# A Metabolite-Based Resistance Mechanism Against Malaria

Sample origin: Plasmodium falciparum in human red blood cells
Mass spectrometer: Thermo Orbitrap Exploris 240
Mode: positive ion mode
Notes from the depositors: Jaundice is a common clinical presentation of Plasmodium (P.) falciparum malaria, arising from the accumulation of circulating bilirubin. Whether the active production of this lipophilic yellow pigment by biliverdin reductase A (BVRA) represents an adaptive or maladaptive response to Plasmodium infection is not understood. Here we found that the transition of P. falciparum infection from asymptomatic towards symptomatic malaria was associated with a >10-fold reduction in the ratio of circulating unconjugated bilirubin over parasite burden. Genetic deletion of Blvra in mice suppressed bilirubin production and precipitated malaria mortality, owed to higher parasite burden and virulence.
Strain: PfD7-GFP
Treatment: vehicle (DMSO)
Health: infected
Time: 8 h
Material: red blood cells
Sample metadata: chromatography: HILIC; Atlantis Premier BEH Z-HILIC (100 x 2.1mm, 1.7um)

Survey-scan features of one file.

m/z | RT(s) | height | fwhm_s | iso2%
190.9789 | 58 | 4.3e5 | 4 | -
757.2006 | 58 | 3.9e5 | 4 | -
76.0391 | 58 | 3.7e5 | 67 | -
186.9806 | 58 | 3.6e5 | 7 | -
194.1172 | 58 | 3.3e5 | 9 | -
757.4504 | 58 | 2.8e5 | 4 | -
185.9830 | 58 | 2.4e5 | 6 | -
613.1578 | 58 | 2.4e5 | 4 | -
181.9879 | 58 | 2.3e5 | 6 | -
331.2221 | 58 | 1.7e5 | 4 | -
298.0962 | 58 | 1.6e5 | 5 | -
891.1179 | 58 | 1.6e5 | 4 | -
840.9997 | 58 | 1.3e5 | 3 | -
890.7639 | 59 | 4.8e5 | 4 | -
890.7051 | 59 | 4.6e5 | 4 | -
757.3509 | 59 | 4.3e5 | 6 | -
841.1663 | 59 | 4.2e5 | 4 | -
841.3327 | 59 | 4.0e5 | 5 | -
797.2636 | 59 | 3.7e5 | 4 | -
757.4010 | 59 | 3.3e5 | 4 | -
890.8224 | 59 | 3.3e5 | 5 | -
841.1100 | 59 | 3.2e5 | 4 | -
757.3009 | 59 | 2.7e5 | 3 | -
841.0546 | 59 | 2.6e5 | 5 | -
890.5876 | 59 | 2.6e5 | 3 | -
890.9991 | 59 | 1.9e5 | 4 | -
100.1118 | 59 | 1.8e5 | 18 | -
757.1002 | 59 | 1.7e5 | 4 | -
97.0758 | 59 | 1.6e5 | 16 | -
167.0124 | 59 | 1.5e5 | 5 | -
131.1176 | 59 | 1.3e5 | 18 | -
225.1263 | 59 | 8.3e4 | 6 | -
130.0860 | 59 | 7.1e4 | 13 | -
125.0707 | 59 | 6.0e4 | 7 | -
144.0653 | 59 | 5.9e4 | 19 | -
841.5558 | 60 | 3.3e5 | 5 | -
757.2500 | 60 | 3.1e5 | 4 | -
74.0599 | 60 | 1.8e5 | 19 | -
797.3166 | 60 | 1.8e5 | 5 | -
794.8418 | 60 | 7.4e4 | 4 | -
98.0710 | 60 | 6.0e4 | 7 | -
227.1751 | 62 | 2.0e5 | 16 | -
284.1871 | 62 | 1.2e5 | 12 | -
174.0546 | 62 | 6.4e4 | 8 | -
118.0860 | 63 | 2.4e5 | 18 | -
151.0962 | 64 | 3.0e5 | 10 | -
168.1228 | 67 | 1.1e5 | 19 | -
151.0962 | 67 | 2.8e5 | 6 | -
173.0781 | 68 | 1.9e5 | 17 | -
189.0520 | 69 | 6.8e4 | 19 | -
80.0203 | 72 | 2.2e5 | 6 | -
196.1540 | 72 | 9.2e4 | 16 | -
123.0550 | 74 | 4.1e5 | 4 | -
97.0394 | 74 | 3.8e5 | 9 | -
175.0863 | 75 | 2.8e5 | 18 | -
75.0996 | 75 | 1.5e5 | 16 | -
115.1227 | 75 | 1.3e5 | 18 | -
139.1227 | 75 | 1.2e5 | 18 | -
375.3211 | 76 | 1.9e5 | 19 | -
168.0652 | 77 | 1.3e5 | 19 | -
123.0550 | 78 | 5.0e5 | 9 | -
97.0394 | 79 | 3.7e5 | 11 | -
520.3318 | 79 | 7.3e4 | 16 | -
708.5101 | 79 | 3.5e5 | 15 | 11
310.2218 | 79 | 7.8e4 | 7 | -
432.2796 | 80 | 1.6e5 | 14 | -
408.3676 | 80 | 1.1e5 | 30 | -
352.2324 | 80 | 6.7e4 | 18 | -
364.3416 | 81 | 8.6e4 | 36 | -
228.2682 | 81 | 8.3e4 | 17 | -
283.1747 | 82 | 4.4e5 | 6 | -
344.2273 | 82 | 4.4e5 | 8 | 10
328.2324 | 82 | 2.7e5 | 6 | -
388.2535 | 82 | 2.2e5 | 15 | -
144.9819 | 82 | 2.0e5 | 12 | -
393.1650 | 82 | 1.9e5 | 7 | -
198.0757 | 82 | 1.7e5 | 6 | -
287.0803 | 82 | 1.6e5 | 140 | -
253.2635 | 82 | 1.1e5 | 17 | -
146.9801 | 82 | 8.8e4 | 22 | -
74.0969 | 82 | 8.6e4 | 11 | -
343.3313 | 82 | 8.6e4 | 20 | -
299.0803 | 82 | 6.7e4 | 16 | -
400.3414 | 83 | 5.2e5 | 4 | -
426.3570 | 83 | 3.1e5 | 4 | -
170.1173 | 83 | 2.9e5 | 6 | -
212.0914 | 83 | 2.5e5 | 6 | -
654.1313 | 83 | 2.4e5 | 4 | -
188.1278 | 83 | 1.9e5 | 12 | -
428.3725 | 83 | 1.7e5 | 5 | -
424.3415 | 83 | 9.4e4 | 3 | -
315.1334 | 83 | 8.8e4 | 5 | -
528.2332 | 83 | 7.5e4 | 4 | -
386.3258 | 83 | 7.3e4 | 3 | -
321.1304 | 83 | 6.7e4 | 5 | -
414.3568 | 83 | 6.4e4 | 3 | -
287.1538 | 83 | 6.3e4 | 19 | -
214.2526 | 83 | 6.2e4 | 17 | -
167.1540 | 84 | 2.1e5 | 10 | -
391.1494 | 84 | 2.1e5 | 7 | -
277.1043 | 84 | 2.0e5 | 5 | -
261.1304 | 84 | 1.7e5 | 4 | -
619.1624 | 84 | 1.6e5 | 6 | -
360.3619 | 84 | 9.2e4 | 22 | -
228.0863 | 84 | 8.4e4 | 3 | -
60.0442 | 85 | 4.8e5 | 14 | -
182.1900 | 85 | 8.1e4 | 6 | -
76.0391 | 86 | 3.7e5 | 5 | -
284.1871 | 86 | 1.4e5 | 5 | -
690.1088 | 86 | 1.0e5 | 4 | -
133.0857 | 86 | 8.5e4 | 9 | -
89.0595 | 86 | 7.4e4 | 6 | -
212.1489 | 87 | 2.8e5 | 5 | -
233.0782 | 87 | 2.8e5 | 5 | -
217.1043 | 87 | 2.6e5 | 5 | -
482.4043 | 88 | 1.5e5 | 24 | -
68.2426 | 88 | 1.4e5 | 5 | -
334.3373 | 88 | 1.3e5 | 30 | -
77.1326 | 89 | 4.2e5 | 5 | -
171.1489 | 89 | 2.6e5 | 20 | -
394.3524 | 89 | 1.3e5 | 221 | -
384.2950 | 89 | 1.0e5 | 21 | -
341.2429 | 89 | 9.2e4 | 7 | -
709.2448 | 89 | 7.8e4 | 13 | -
819.2902 | 90 | 4.4e5 | 4 | -
114.0659 | 90 | 3.8e5 | 47 | -
661.2333 | 90 | 2.5e5 | 9 | -
652.1479 | 90 | 1.1e5 | 3 | -
298.1855 | 90 | 8.3e4 | 8 | -
76.0391 | 91 | 4.1e5 | 17 | -
669.1780 | 91 | 3.4e5 | 9 | 32
186.2213 | 91 | 3.4e5 | 9 | -
661.1735 | 91 | 3.0e5 | 5 | -
68.6873 | 91 | 2.6e5 | 6 | -
68.2427 | 91 | 2.4e5 | 4 | -
363.1182 | 91 | 2.1e5 | 5 | -
154.0450 | 91 | 2.1e5 | 8 | -
803.2963 | 91 | 1.9e5 | 6 | -
720.2339 | 91 | 1.1e5 | 17 | -
705.2431 | 91 | 1.1e5 | 6 | -
672.4082 | 91 | 1.0e5 | 7 | -
336.3103 | 91 | 1.0e5 | 57 | -
526.4305 | 91 | 9.4e4 | 223 | -
496.4199 | 91 | 9.3e4 | 23 | -
628.3811 | 91 | 8.3e4 | 13 | -
534.3112 | 91 | 7.5e4 | 7 | -
73.0229 | 91 | 6.8e4 | 9 | -
708.2418 | 91 | 4.2e5 | 9 | -
617.2045 | 91 | 2.3e5 | 15 | -
655.2070 | 91 | 2.1e5 | 6 | -
675.2116 | 91 | 1.9e5 | 17 | -
450.3206 | 91 | 1.9e5 | 5 | 39
438.3781 | 91 | 1.8e5 | 119 | -
584.3546 | 91 | 1.2e5 | 5 | -
632.1693 | 91 | 1.1e5 | 31 | -
682.1671 | 91 | 1.1e5 | 13 | -
223.9433 | 91 | 1.0e5 | 6 | -
562.3421 | 91 | 9.5e4 | 6 | -
698.1416 | 91 | 9.1e4 | 12 | -
660.1667 | 91 | 8.4e4 | 8 | -
664.1592 | 91 | 7.9e4 | 16 | -
154.2955 | 91 | 7.5e4 | 10 | -
227.2113 | 91 | 6.7e4 | 6 | -
699.1440 | 91 | 6.6e4 | 6 | -
77.2441 | 92 | 4.3e5 | 5 | -
120.0475 | 92 | 3.6e5 | 5 | -
139.1227 | 92 | 3.5e5 | 4 | -
697.1874 | 92 | 3.4e5 | 6 | -
379.1491 | 92 | 2.7e5 | 4 | -
62.0183 | 92 | 2.3e5 | 6 | -
231.1697 | 92 | 1.6e5 | 5 | -
452.3938 | 92 | 1.2e5 | 33 | -
350.3259 | 92 | 9.4e4 | 139 | -
173.1071 | 92 | 9.2e4 | 6 | -
518.3159 | 92 | 9.2e4 | 9 | -
661.2170 | 92 | 8.1e4 | 8 | -
128.0703 | 92 | 7.7e4 | 8 | -
614.4820 | 92 | 7.6e4 | 14 | -
513.4183 | 92 | 7.2e4 | 15 | -
200.2004 | 92 | 6.8e4 | 6 | -
420.3312 | 92 | 6.8e4 | 50 | -
166.0859 | 92 | 6.5e4 | 16 | -
540.4461 | 92 | 6.0e4 | 37 | -
468.3439 | 93 | 1.3e5 | 3 | -
94.0319 | 93 | 1.1e5 | 18 | -
631.1617 | 93 | 1.1e5 | 14 | -
244.1902 | 93 | 1.0e5 | 11 | -
446.2587 | 93 | 9.2e4 | 11 | -
187.1260 | 93 | 8.9e4 | 14 | -
228.2316 | 93 | 7.6e4 | 6 | -
288.2529 | 93 | 7.2e4 | 10 | -
616.2084 | 94 | 5.0e5 | 11 | -
128.1431 | 94 | 2.2e5 | 3 | -
90.0547 | 94 | 2.0e5 | 132 | -
633.1749 | 94 | 6.0e4 | 11 | -
184.1692 | 95 | 4.6e5 | 5 | -
706.2185 | 95 | 2.0e5 | 52 | -
68.4637 | 96 | 2.0e5 | 12 | -
154.0452 | 96 | 1.1e5 | 30 | -
309.2267 | 96 | 9.5e4 | 228 | -
